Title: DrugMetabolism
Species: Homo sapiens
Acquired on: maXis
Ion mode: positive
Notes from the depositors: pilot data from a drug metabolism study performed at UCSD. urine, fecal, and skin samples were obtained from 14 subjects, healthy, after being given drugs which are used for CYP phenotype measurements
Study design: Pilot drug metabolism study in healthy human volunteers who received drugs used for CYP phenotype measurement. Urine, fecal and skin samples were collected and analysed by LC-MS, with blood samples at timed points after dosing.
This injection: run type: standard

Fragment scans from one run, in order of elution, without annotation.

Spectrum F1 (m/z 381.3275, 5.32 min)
80.949 (48)
82.946 (81)
83.018 (60)
179.095 (54)
235.138 (60)
242.939 (46)
270.157 (54)
285.842 (65)
362.302 (71)
365.309 (50)
379.226 (62)
381.330 (999)

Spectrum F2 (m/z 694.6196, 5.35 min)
243.007 (110)
244.844 (143)
264.932 (134)
282.828 (201)
300.813 (115)
327.274 (210)
353.124 (134)
436.246 (124)
604.950 (139)
634.967 (124)
641.510 (124)
657.449 (129)
675.589 (148)
675.620 (196)
676.638 (139)
677.602 (110)
691.443 (139)
694.613 (999)

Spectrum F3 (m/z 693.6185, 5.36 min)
173.935 (45)
299.159 (43)
363.810 (49)
364.229 (45)
398.045 (43)
439.326 (40)
441.317 (49)
476.917 (48)
513.188 (45)
534.797 (48)
633.655 (45)
652.841 (54)
675.605 (69)
676.639 (63)
677.609 (57)
679.852 (61)
691.019 (49)
693.618 (999)

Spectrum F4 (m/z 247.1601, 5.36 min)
109.102 (74)
124.088 (999)
125.087 (111)
148.091 (121)
206.146 (55)

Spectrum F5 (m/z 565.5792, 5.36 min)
101.058 (214)
136.050 (178)
189.036 (173)
273.952 (183)
281.300 (303)
282.280 (784)
283.282 (371)
299.314 (471)
300.309 (256)
310.311 (999)
311.314 (157)
327.341 (345)
328.340 (240)
338.344 (209)
503.122 (167)
513.440 (209)
547.576 (225)
563.361 (209)

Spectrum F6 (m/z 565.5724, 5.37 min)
80.945 (69)
189.004 (81)
281.293 (106)
282.277 (225)
283.275 (92)
299.307 (237)
309.329 (266)
310.311 (429)
311.334 (92)
327.341 (296)
328.335 (83)
382.334 (71)
390.294 (104)
410.066 (96)
476.801 (67)
563.249 (65)
563.386 (117)
565.572 (999)

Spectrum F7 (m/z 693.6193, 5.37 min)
140.083 (71)
197.123 (61)
231.061 (49)
308.856 (63)
318.797 (44)
364.246 (59)
365.333 (44)
436.817 (77)
488.858 (55)
489.989 (65)
519.681 (47)
534.216 (49)
566.807 (53)
578.596 (95)
672.116 (113)
675.604 (344)
678.597 (95)
693.614 (999)

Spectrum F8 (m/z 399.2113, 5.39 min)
82.945 (66)
100.110 (56)
136.050 (66)
184.983 (82)
228.121 (64)
296.863 (74)
309.140 (66)
338.944 (54)
340.363 (54)
343.212 (35)
367.274 (56)
367.990 (58)
378.957 (45)
379.270 (87)
379.320 (43)
380.313 (124)
397.302 (60)
399.213 (999)

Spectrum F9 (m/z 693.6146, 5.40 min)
118.997 (56)
216.096 (48)
245.074 (63)
268.998 (67)
309.136 (51)
324.813 (49)
329.073 (64)
337.112 (67)
367.755 (49)
375.802 (53)
463.048 (49)
520.264 (56)
613.252 (49)
675.605 (51)
676.604 (112)
677.608 (53)
678.591 (109)
693.617 (999)

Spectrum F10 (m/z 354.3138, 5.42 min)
75.026 (177)
77.005 (60)
97.046 (59)
97.099 (51)
121.067 (89)
131.090 (143)
147.086 (78)
148.080 (48)
192.941 (64)
251.277 (59)
295.287 (100)
311.283 (61)
313.295 (249)
331.305 (999)
332.302 (156)
333.305 (51)
336.352 (50)
349.319 (101)

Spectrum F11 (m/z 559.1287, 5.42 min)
87.056 (63)
184.890 (47)
198.862 (51)
209.028 (39)
223.070 (42)
252.887 (56)
269.196 (51)
269.946 (73)
305.231 (51)
338.757 (54)
373.085 (39)
377.227 (65)
397.890 (39)
456.828 (51)
497.430 (44)
498.386 (56)
556.424 (47)
559.131 (999)

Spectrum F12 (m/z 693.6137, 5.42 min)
114.107 (57)
296.150 (91)
296.329 (88)
298.824 (60)
302.801 (86)
313.295 (168)
363.797 (74)
421.752 (83)
439.330 (108)
459.215 (68)
496.996 (66)
655.842 (68)
657.246 (60)
675.599 (143)
677.617 (71)
691.498 (86)
691.639 (66)
693.618 (999)

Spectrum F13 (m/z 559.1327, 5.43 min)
191.000 (17)
223.064 (30)
225.054 (28)
227.044 (15)
284.035 (13)
294.853 (20)
301.053 (20)
301.212 (15)
303.064 (15)
340.136 (14)
354.905 (17)
355.069 (14)
356.061 (15)
360.319 (14)
373.101 (17)
374.109 (30)
518.214 (14)
559.132 (999)

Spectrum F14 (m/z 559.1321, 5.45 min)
223.068 (35)
226.108 (15)
267.010 (22)
281.049 (38)
284.859 (18)
297.815 (15)
298.096 (18)
301.206 (23)
357.069 (25)
372.096 (18)
373.098 (28)
374.105 (16)
375.077 (28)
425.338 (20)
440.955 (18)
447.142 (20)
540.027 (15)
559.133 (999)

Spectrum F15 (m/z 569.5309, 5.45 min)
138.068 (47)
164.928 (59)
302.313 (47)
310.331 (50)
311.307 (73)
311.344 (90)
312.325 (48)
312.771 (57)
315.196 (51)
317.248 (47)
327.329 (47)
360.767 (54)
549.486 (45)
551.523 (146)
566.560 (192)
567.123 (56)
567.584 (132)
569.532 (999)

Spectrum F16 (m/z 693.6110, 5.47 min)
153.137 (54)
252.985 (49)
311.309 (46)
326.108 (35)
349.016 (46)
410.349 (48)
424.769 (67)
440.325 (49)
520.906 (41)
549.417 (38)
581.979 (48)
600.146 (38)
675.592 (211)
676.601 (122)
677.143 (37)
677.609 (73)
691.353 (81)
693.613 (999)

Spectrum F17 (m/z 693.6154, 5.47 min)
308.300 (43)
311.290 (99)
340.875 (42)
365.266 (38)
378.260 (39)
440.323 (45)
519.231 (58)
524.762 (42)
540.006 (42)
675.596 (117)
676.609 (157)
677.473 (47)
677.599 (72)
678.593 (40)
678.636 (45)
679.577 (40)
691.477 (39)
693.612 (999)

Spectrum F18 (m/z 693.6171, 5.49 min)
156.948 (42)
302.220 (42)
397.203 (62)
440.318 (48)
452.891 (44)
457.674 (53)
467.970 (43)
471.266 (51)
524.917 (44)
526.918 (44)
596.612 (48)
640.806 (53)
651.217 (46)
675.600 (165)
676.610 (44)
677.614 (79)
690.604 (58)
693.613 (999)

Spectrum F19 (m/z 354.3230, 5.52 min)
75.024 (72)
77.004 (94)
99.064 (101)
100.063 (58)
113.074 (58)
131.091 (144)
135.084 (53)
138.900 (49)
147.083 (87)
175.115 (47)
295.280 (206)
309.900 (50)
313.294 (208)
314.296 (183)
331.304 (999)
332.302 (267)
350.320 (69)
354.321 (568)

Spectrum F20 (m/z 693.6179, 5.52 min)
185.889 (49)
198.060 (42)
199.173 (47)
218.932 (38)
311.286 (62)
341.892 (44)
430.772 (53)
461.993 (50)
521.215 (47)
657.359 (57)
663.168 (40)
675.603 (199)
676.607 (60)
677.594 (90)
680.593 (44)
691.487 (44)
691.601 (69)
693.611 (999)

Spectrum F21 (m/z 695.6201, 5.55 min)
184.891 (36)
276.800 (61)
281.097 (40)
311.292 (38)
325.841 (40)
336.848 (37)
379.770 (50)
382.400 (43)
418.210 (43)
469.784 (37)
581.665 (47)
668.283 (41)
675.609 (50)
676.616 (45)
678.605 (60)
680.099 (34)
693.615 (999)
695.614 (196)

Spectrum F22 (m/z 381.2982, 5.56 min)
80.949 (102)
108.038 (45)
156.141 (57)
181.153 (37)
190.989 (41)
191.195 (45)
338.348 (77)
359.276 (80)
363.202 (55)
365.288 (55)
368.294 (53)
379.157 (55)
381.303 (999)

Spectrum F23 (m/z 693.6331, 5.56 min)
129.058 (278)
176.927 (381)
197.117 (247)
206.888 (381)
221.165 (258)
242.849 (309)
251.103 (371)
331.895 (309)
343.960 (340)
381.294 (278)
413.246 (422)
439.337 (525)
440.334 (999)
447.349 (258)
603.510 (258)
675.599 (701)
677.573 (278)
677.617 (412)

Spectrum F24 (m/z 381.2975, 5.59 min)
80.949 (155)
189.110 (135)
190.905 (86)
203.107 (122)
295.060 (168)
333.298 (109)
338.338 (148)
340.169 (99)
347.301 (99)
363.322 (122)
379.304 (86)
381.303 (999)

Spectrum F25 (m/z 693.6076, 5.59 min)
178.871 (248)
197.077 (241)
241.174 (335)
245.115 (248)
328.803 (233)
336.791 (321)
385.224 (219)
415.846 (226)
439.310 (292)
569.457 (204)
580.299 (211)
624.704 (233)
645.242 (204)
675.608 (999)
676.600 (430)
677.581 (226)
691.401 (350)
691.639 (284)

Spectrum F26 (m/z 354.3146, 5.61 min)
80.945 (79)
99.060 (97)
107.050 (88)
111.062 (142)
113.026 (81)
113.078 (270)
127.093 (79)
131.091 (99)
132.087 (116)
145.109 (162)
147.083 (103)
208.960 (79)
245.231 (83)
295.281 (140)
313.285 (193)
331.305 (999)
332.303 (123)
349.314 (109)

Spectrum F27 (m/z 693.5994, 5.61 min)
177.051 (237)
184.893 (398)
235.028 (245)
282.028 (389)
284.816 (330)
328.909 (305)
369.950 (229)
420.880 (296)
439.194 (279)
544.805 (271)
557.249 (245)
577.462 (245)
598.188 (271)
675.599 (855)
676.607 (999)
677.593 (686)
678.619 (305)
691.451 (330)

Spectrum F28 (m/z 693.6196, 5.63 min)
121.013 (54)
203.121 (50)
307.153 (41)
332.303 (54)
369.255 (46)
381.290 (52)
399.759 (52)
449.296 (49)
524.907 (47)
549.501 (41)
604.974 (46)
675.597 (192)
676.598 (39)
677.607 (82)
678.599 (126)
690.327 (46)
691.503 (40)
693.612 (999)

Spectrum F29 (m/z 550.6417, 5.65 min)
80.948 (853)
159.116 (708)
184.891 (853)
187.994 (624)
218.915 (541)
239.113 (999)
267.121 (708)
296.820 (583)
346.791 (562)
359.162 (645)
365.755 (832)
383.842 (708)
471.281 (687)
487.679 (583)
504.560 (770)
530.254 (562)
535.379 (604)
548.300 (541)

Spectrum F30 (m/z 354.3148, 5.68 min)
75.025 (182)
99.063 (201)
113.077 (243)
117.074 (411)
130.075 (199)
139.150 (168)
147.082 (113)
158.964 (196)
218.923 (218)
223.093 (130)
226.942 (119)
253.917 (121)
295.276 (201)
313.295 (409)
331.303 (999)
332.313 (235)
349.306 (119)
354.317 (472)

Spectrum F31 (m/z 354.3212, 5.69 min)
75.028 (73)
82.944 (131)
95.015 (97)
103.058 (99)
117.073 (137)
125.136 (135)
129.073 (67)
131.088 (197)
135.081 (118)
181.196 (83)
251.289 (85)
301.257 (73)
303.267 (85)
313.298 (465)
314.294 (135)
331.306 (999)
332.307 (437)
354.319 (702)

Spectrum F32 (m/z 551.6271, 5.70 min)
80.944 (67)
145.102 (69)
205.124 (48)
211.983 (40)
221.077 (63)
228.872 (59)
265.168 (50)
313.281 (52)
317.170 (54)
329.948 (34)
353.892 (78)
373.230 (55)
384.738 (80)
425.178 (40)
492.395 (36)
549.039 (50)
549.236 (36)
551.635 (999)

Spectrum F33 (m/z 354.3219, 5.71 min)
77.004 (84)
111.063 (73)
121.069 (86)
129.073 (76)
147.086 (135)
149.095 (48)
163.117 (92)
213.211 (50)
295.284 (81)
296.291 (72)
308.910 (56)
313.296 (334)
314.302 (135)
331.306 (999)
332.305 (163)
333.300 (62)
350.327 (66)
354.320 (405)

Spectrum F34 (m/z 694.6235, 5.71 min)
117.097 (88)
184.056 (91)
237.223 (88)
352.893 (86)
440.324 (107)
464.899 (99)
476.277 (112)
524.808 (96)
579.682 (88)
583.597 (80)
657.913 (107)
675.593 (340)
676.612 (190)
677.615 (150)
678.592 (155)
682.121 (83)
690.975 (88)
694.614 (999)

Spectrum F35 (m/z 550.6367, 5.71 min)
97.102 (63)
107.965 (41)
184.894 (53)
190.903 (70)
209.912 (63)
235.915 (51)
241.979 (60)
251.093 (51)
254.825 (58)
279.090 (53)
296.337 (43)
299.346 (77)
309.759 (56)
369.052 (53)
386.888 (63)
515.264 (39)
533.318 (55)
550.631 (999)

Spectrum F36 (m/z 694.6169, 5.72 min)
80.946 (67)
178.114 (51)
229.162 (65)
337.763 (75)
349.044 (53)
369.799 (61)
410.705 (80)
505.344 (84)
508.927 (70)
519.260 (53)
524.412 (58)
550.495 (92)
617.297 (58)
626.086 (56)
675.601 (224)
676.606 (149)
692.466 (75)
694.615 (999)

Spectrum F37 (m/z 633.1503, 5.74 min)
224.064 (26)
225.064 (26)
281.063 (15)
287.015 (15)
299.063 (14)
300.063 (13)
355.072 (14)
356.090 (19)
357.029 (12)
357.069 (49)
371.108 (31)
372.108 (43)
373.101 (60)
374.106 (13)
432.072 (12)
447.114 (19)
510.784 (12)
633.152 (999)

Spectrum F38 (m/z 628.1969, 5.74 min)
223.066 (307)
224.068 (147)
225.045 (99)
266.999 (97)
281.053 (181)
285.009 (145)
299.061 (140)
300.064 (71)
341.017 (127)
355.071 (639)
356.072 (224)
357.070 (141)
359.028 (81)
371.105 (999)
372.105 (214)
373.097 (129)
445.120 (201)
446.119 (115)

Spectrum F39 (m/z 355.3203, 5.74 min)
75.025 (309)
99.063 (173)
101.043 (129)
109.051 (158)
111.117 (337)
113.076 (214)
117.079 (148)
129.068 (123)
131.093 (438)
149.100 (290)
257.231 (135)
311.276 (208)
313.299 (444)
331.300 (999)
332.313 (526)
333.300 (221)
349.316 (236)
353.195 (139)

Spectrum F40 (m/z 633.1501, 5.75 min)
210.074 (10)
223.066 (25)
224.068 (12)
225.065 (9)
283.048 (9)
299.076 (14)
355.073 (27)
356.072 (19)
357.066 (32)
371.100 (20)
372.108 (26)
373.097 (69)
374.093 (10)
431.091 (10)
446.116 (17)
447.117 (11)
448.112 (11)
633.150 (999)

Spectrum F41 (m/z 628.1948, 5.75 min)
223.064 (898)
225.048 (208)
266.999 (209)
285.009 (263)
297.087 (213)
298.087 (136)
299.063 (395)
341.019 (177)
355.069 (915)
356.074 (508)
357.068 (296)
359.033 (150)
371.101 (999)
372.104 (313)
373.103 (533)
429.094 (175)
445.122 (225)
447.114 (180)

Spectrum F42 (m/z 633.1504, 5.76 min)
218.925 (18)
222.935 (24)
223.061 (21)
225.068 (21)
225.970 (18)
283.807 (21)
297.086 (18)
339.170 (17)
349.266 (17)
352.817 (19)
356.073 (17)
371.102 (24)
372.100 (22)
373.099 (109)
374.099 (42)
591.410 (18)
609.025 (24)
633.149 (999)

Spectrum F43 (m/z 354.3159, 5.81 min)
77.004 (88)
95.013 (65)
113.131 (58)
117.071 (64)
131.087 (71)
147.082 (58)
167.995 (68)
181.017 (64)
231.222 (58)
295.280 (65)
313.292 (212)
314.304 (86)
315.292 (62)
331.304 (999)
331.904 (59)
332.307 (194)
349.316 (124)
354.321 (501)

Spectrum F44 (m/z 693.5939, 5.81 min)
120.045 (428)
190.901 (519)
281.261 (415)
389.239 (610)
438.881 (454)
442.258 (415)
498.154 (571)
549.485 (700)
550.490 (597)
576.408 (493)
620.905 (428)
675.411 (428)
675.599 (999)
676.599 (506)
677.581 (649)
678.586 (454)
690.535 (713)
691.503 (558)

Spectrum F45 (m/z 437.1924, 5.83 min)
213.982 (47)
221.933 (94)
278.956 (91)
293.152 (144)
303.152 (113)
319.117 (86)
346.814 (94)
372.200 (72)
383.804 (61)
384.786 (53)
392.804 (64)
434.249 (64)
435.271 (61)
435.308 (97)
437.189 (999)

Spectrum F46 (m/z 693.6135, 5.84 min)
164.152 (27)
200.857 (27)
206.887 (28)
381.815 (27)
439.328 (29)
440.331 (30)
525.419 (41)
549.484 (52)
550.490 (33)
581.710 (34)
667.697 (32)
670.151 (29)
673.032 (27)
675.604 (125)
676.596 (136)
677.592 (73)
691.462 (28)
693.613 (999)

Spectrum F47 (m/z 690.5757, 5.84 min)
131.005 (191)
174.027 (236)
184.889 (219)
191.092 (196)
226.959 (286)
313.269 (202)
377.271 (202)
439.316 (281)
524.398 (331)
524.910 (236)
549.490 (213)
550.498 (286)
571.306 (191)
633.149 (202)
675.611 (999)
676.606 (584)
677.591 (196)
687.454 (270)

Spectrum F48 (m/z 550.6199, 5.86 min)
159.020 (532)
184.890 (435)
223.096 (596)
244.846 (532)
266.852 (435)
297.264 (484)
298.346 (999)
300.805 (548)
305.151 (338)
353.266 (403)
368.812 (435)
373.230 (403)
388.242 (725)
400.899 (338)
402.715 (500)
485.662 (451)
494.023 (548)
513.356 (467)

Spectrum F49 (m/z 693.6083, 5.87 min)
158.967 (33)
177.164 (36)
206.893 (34)
417.272 (34)
424.324 (41)
446.012 (46)
518.343 (35)
549.492 (72)
550.485 (60)
555.039 (34)
565.306 (35)
639.769 (35)
675.616 (101)
676.601 (100)
677.608 (46)
686.665 (34)
689.572 (34)
693.617 (999)

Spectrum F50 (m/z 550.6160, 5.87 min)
80.950 (215)
199.082 (319)
205.042 (344)
216.882 (250)
224.022 (284)
265.130 (250)
298.348 (999)
306.127 (172)
345.007 (250)
346.791 (241)
353.263 (241)
381.304 (164)
385.160 (233)
405.303 (267)
407.212 (198)
447.199 (215)
548.047 (387)
548.444 (155)

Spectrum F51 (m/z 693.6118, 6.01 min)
227.132 (44)
287.786 (39)
311.299 (44)
342.776 (77)
423.313 (37)
430.982 (37)
439.305 (39)
440.175 (38)
459.382 (37)
475.704 (40)
485.182 (39)
510.863 (37)
650.707 (47)
675.619 (112)
677.616 (86)
687.475 (39)
690.510 (57)
693.616 (999)

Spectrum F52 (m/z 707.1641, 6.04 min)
140.072 (42)
198.855 (53)
206.901 (38)
223.070 (29)
273.073 (37)
321.985 (32)
352.784 (39)
372.105 (31)
372.742 (37)
449.287 (30)
516.112 (31)
596.150 (35)
670.721 (34)
671.410 (68)
703.539 (38)
704.356 (36)
705.493 (43)
707.171 (999)

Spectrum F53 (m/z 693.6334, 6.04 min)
96.920 (414)
206.894 (414)
254.831 (428)
269.839 (456)
280.263 (456)
312.813 (414)
324.811 (514)
439.320 (414)
469.198 (485)
521.634 (471)
550.485 (557)
559.533 (456)
576.370 (456)
576.515 (428)
675.481 (500)
675.593 (999)
676.622 (899)
677.591 (500)

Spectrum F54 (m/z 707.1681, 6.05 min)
245.065 (12)
284.820 (11)
286.008 (11)
297.089 (13)
301.066 (12)
341.018 (18)
348.924 (11)
355.067 (13)
356.072 (11)
357.074 (14)
371.096 (28)
373.097 (30)
432.085 (14)
447.118 (28)
644.006 (15)
651.093 (13)
703.528 (11)
707.170 (999)

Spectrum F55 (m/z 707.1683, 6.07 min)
82.942 (5)
207.032 (5)
224.066 (7)
299.065 (12)
316.101 (5)
342.025 (5)
355.074 (12)
356.075 (17)
357.072 (12)
358.071 (13)
359.032 (7)
361.034 (6)
371.109 (21)
373.102 (22)
375.095 (6)
431.099 (11)
447.124 (9)
707.167 (999)

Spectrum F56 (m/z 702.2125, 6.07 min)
223.064 (352)
225.044 (101)
267.001 (205)
281.054 (238)
282.049 (95)
299.065 (246)
341.015 (116)
355.071 (598)
356.076 (217)
357.067 (160)
359.031 (209)
360.031 (101)
371.101 (999)
372.100 (256)
373.101 (237)
429.089 (284)
430.085 (121)
445.124 (276)

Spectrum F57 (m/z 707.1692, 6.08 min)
167.059 (16)
224.060 (14)
225.057 (23)
301.059 (15)
305.021 (15)
327.839 (15)
357.069 (27)
371.102 (24)
373.098 (29)
375.109 (14)
401.754 (14)
431.082 (16)
433.081 (14)
445.120 (16)
501.713 (16)
621.915 (15)
644.008 (14)
707.170 (999)

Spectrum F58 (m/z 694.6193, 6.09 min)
277.196 (90)
283.833 (90)
308.184 (85)
311.234 (90)
356.748 (85)
390.856 (82)
419.218 (108)
439.317 (200)
479.700 (113)
559.501 (87)
572.953 (95)
653.733 (90)
675.607 (259)
676.577 (126)
676.618 (230)
691.415 (118)
692.504 (110)
694.612 (999)

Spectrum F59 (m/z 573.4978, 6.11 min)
184.874 (79)
205.047 (87)
213.153 (76)
261.777 (87)
284.819 (76)
285.899 (112)
288.275 (74)
314.777 (122)
342.862 (84)
343.233 (87)
404.999 (84)
405.928 (117)
439.946 (89)
454.168 (74)
487.184 (79)
502.764 (71)
571.469 (97)
573.502 (999)

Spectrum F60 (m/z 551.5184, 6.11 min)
80.947 (175)
212.242 (175)
259.963 (159)
282.280 (314)
296.259 (308)
297.260 (144)
313.287 (181)
315.311 (202)
328.746 (144)
386.897 (181)
447.762 (234)
475.990 (154)
487.744 (159)
490.708 (144)
509.027 (186)
533.497 (144)
549.387 (186)
551.513 (999)
